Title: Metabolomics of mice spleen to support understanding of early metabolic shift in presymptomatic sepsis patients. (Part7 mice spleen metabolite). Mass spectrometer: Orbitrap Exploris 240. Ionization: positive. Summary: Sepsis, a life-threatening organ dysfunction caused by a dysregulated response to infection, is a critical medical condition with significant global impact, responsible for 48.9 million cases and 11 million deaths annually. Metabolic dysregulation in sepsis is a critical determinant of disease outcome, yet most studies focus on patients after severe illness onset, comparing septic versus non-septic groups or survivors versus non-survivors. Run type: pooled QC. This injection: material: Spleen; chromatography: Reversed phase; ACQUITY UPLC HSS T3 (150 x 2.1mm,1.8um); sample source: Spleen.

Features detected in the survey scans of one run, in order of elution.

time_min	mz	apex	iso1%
6.19	185.128	9.0e5	-
6.19	648.025	8.0e5	117
6.19	906.496	8.0e5	83
6.19	414.214	7.7e5	29
6.19	214.051	6.7e5	-
6.19	150.058	5.5e5	-
6.19	451.216	4.8e5	-
6.19	356.692	4.8e5	-
6.19	209.138	4.6e5	-
6.19	326.207	3.0e5	-
6.20	289.116	2.9e6	14
6.20	446.232	1.9e6	55
6.20	316.127	1.6e6	-
6.20	649.346	1.4e6	122
6.20	401.203	1.0e6	-
6.20	120.081	7.1e5	-
6.20	374.721	6.5e5	67
6.20	249.123	6.0e5	-
6.20	260.160	5.8e5	-
6.20	973.516	5.6e5	-
6.20	282.143	4.9e5	-
6.20	430.302	4.0e5	-
6.20	496.289	3.9e5	-
6.20	74.060	3.8e5	-
6.20	444.318	3.3e5	-
6.20	346.179	3.0e5	-
6.20	514.276	2.8e5	-
6.21	265.122	2.6e6	-
6.21	243.134	1.4e6	-
6.21	296.158	1.4e6	12
6.21	431.706	9.5e5	-
6.21	261.145	8.8e5	-
6.21	450.234	7.4e5	-
6.21	168.099	7.4e5	-
6.21	402.235	7.2e5	-
6.21	394.197	6.2e5	-
6.21	472.324	5.8e5	-
6.21	387.297	5.7e5	-
6.21	572.312	5.2e5	-
6.21	499.324	4.6e5	-
6.21	603.782	4.0e5	-
6.21	817.775	3.9e5	-
6.21	613.584	3.3e5	-
6.22	233.150	2.9e6	-
6.22	501.972	2.5e6	74
6.22	534.290	2.3e6	75
6.22	379.877	1.7e6	77
6.22	800.932	1.7e6	107
6.22	599.390	1.7e6	28
6.22	752.454	7.9e5	88
6.22	749.384	7.3e5	-
6.22	580.303	4.8e5	85
6.22	300.700	4.5e5	-
6.22	318.166	3.4e5	-
6.24	763.081	1.4e6	111
6.24	572.813	1.2e6	-
6.24	507.724	1.1e6	57
6.24	304.187	9.6e5	-
6.24	308.197	9.3e5	-
6.24	572.563	8.8e5	75
6.24	389.240	6.6e5	-
6.24	561.788	5.6e5	90
6.24	326.169	5.1e5	-
6.24	523.692	4.9e5	-
6.24	867.098	4.1e5	-
6.24	647.732	3.5e5	-
6.24	215.139	3.4e5	-
6.25	553.822	2.2e6	-
6.25	500.356	1.8e6	-
6.25	553.572	1.8e6	73
6.25	278.197	8.3e5	-
6.25	792.404	6.8e5	-
6.25	725.664	5.4e5	-
6.25	755.732	4.8e5	-
6.25	725.915	4.0e5	-
6.25	464.226	3.9e5	-
6.25	642.880	3.5e5	-
6.25	346.137	3.3e5	-
6.26	263.142	2.3e6	-
6.26	261.127	2.2e6	-
6.26	314.207	1.1e6	-
6.26	485.772	9.8e5	73
6.26	641.756	8.8e5	53
6.26	332.218	8.5e5	-
6.26	625.788	8.3e5	67
6.26	607.077	7.4e5	-
6.26	391.197	7.2e5	-
6.26	525.305	6.2e5	-
6.26	525.555	5.6e5	-
6.26	606.827	5.5e5	110
6.26	650.362	5.4e5	116
6.26	707.399	5.2e5	-
6.26	68.311	5.0e5	-
6.26	417.528	4.7e5	-
6.26	371.229	4.6e5	-
6.27	492.779	2.9e6	55
6.27	538.962	1.5e6	74
6.27	408.685	1.4e6	-
6.27	761.438	1.3e6	107
6.27	523.293	1.3e6	49
6.27	470.782	1.1e6	-
6.27	343.198	8.8e5	-
6.27	185.128	8.0e5	-
6.27	239.137	7.4e5	-
6.27	705.077	7.0e5	-
6.27	460.313	6.7e5	-
6.27	494.797	5.5e5	-
6.27	499.822	5.0e5	-
6.27	593.338	4.6e5	-
6.27	571.820	4.2e5	-
6.27	705.410	3.9e5	-
6.27	541.804	3.9e5	-
6.27	797.420	2.7e5	-
6.28	484.259	2.6e6	74
6.28	762.092	2.1e6	118
6.28	246.170	1.4e6	-
6.28	498.293	9.0e5	-
6.28	297.144	8.8e5	-
6.28	804.442	8.7e5	114
6.28	729.081	8.4e5	105
6.28	520.252	7.9e5	-
6.28	527.282	6.8e5	-
6.28	632.080	6.4e5	-
6.28	754.097	6.1e5	131
6.28	779.874	5.8e5	-
6.28	565.825	5.7e5	82
6.28	447.229	5.2e5	-
6.28	558.812	4.7e5	53
6.28	515.355	4.7e5	-
6.28	855.469	4.6e5	-
6.28	842.437	4.1e5	149
6.28	209.138	4.0e5	-
6.28	401.240	3.5e5	-
6.29	757.420	2.7e6	154
6.29	643.301	2.2e6	70
6.29	70.257	1.2e6	-
6.29	555.314	1.1e6	29
6.29	659.269	9.4e5	60
6.29	518.557	8.2e5	-
6.29	315.132	8.1e5	-
6.29	397.244	7.7e5	-
6.29	641.855	6.1e5	-
6.29	264.143	5.4e5	-
6.29	573.816	5.4e5	78
6.29	568.818	5.3e5	-
6.29	423.260	5.2e5	-
6.29	496.572	3.7e5	-
6.29	753.901	3.0e5	-
6.30	275.160	2.9e6	13
6.30	761.365	1.9e6	92
6.30	527.355	1.2e6	-
6.30	507.912	1.2e6	92
6.30	777.333	1.0e6	72
6.30	561.320	9.3e5	62
6.30	403.713	6.8e5	-
6.30	463.775	6.2e5	43
6.30	744.356	6.1e5	83
6.30	83.431	6.0e5	-
6.30	742.767	4.8e5	-
6.30	791.103	4.5e5	126
6.30	519.226	4.5e5	-
6.30	643.379	3.5e5	-
6.31	441.788	1.2e6	50
6.31	743.791	1.0e6	-
6.31	346.713	5.7e5	-
6.31	744.124	5.7e5	-
6.31	430.302	5.6e5	-
6.31	428.204	4.4e5	-
6.31	786.431	4.1e5	161
6.31	788.324	4.1e5	-
6.31	617.860	3.5e5	-
6.31	601.392	2.9e5	-
6.32	467.562	3.0e6	83
6.32	213.160	2.2e6	-
6.32	330.142	2.0e6	-
6.32	745.416	1.9e6	-
6.32	532.371	1.9e6	28
6.32	132.102	1.4e6	-
6.32	658.690	1.4e6	111
6.32	324.190	1.3e6	-
6.32	552.337	1.1e6	-
6.32	331.095	1.1e6	-
6.32	185.165	9.8e5	-
6.32	232.167	9.7e5	-
6.32	269.126	7.2e5	-
6.32	538.324	6.7e5	-
6.32	477.251	5.2e5	-
6.32	346.211	4.7e5	-
6.32	896.788	4.2e5	133
6.32	456.318	3.9e5	-
6.32	227.175	3.8e5	-
6.32	211.144	3.5e5	-
6.32	579.313	3.1e5	-
6.32	563.261	2.8e5	-
6.32	754.902	2.8e5	-
6.33	295.165	2.5e6	-
6.33	381.729	2.2e6	39
6.33	467.286	2.2e6	-
6.33	452.730	2.0e6	48
6.33	665.109	1.6e6	-
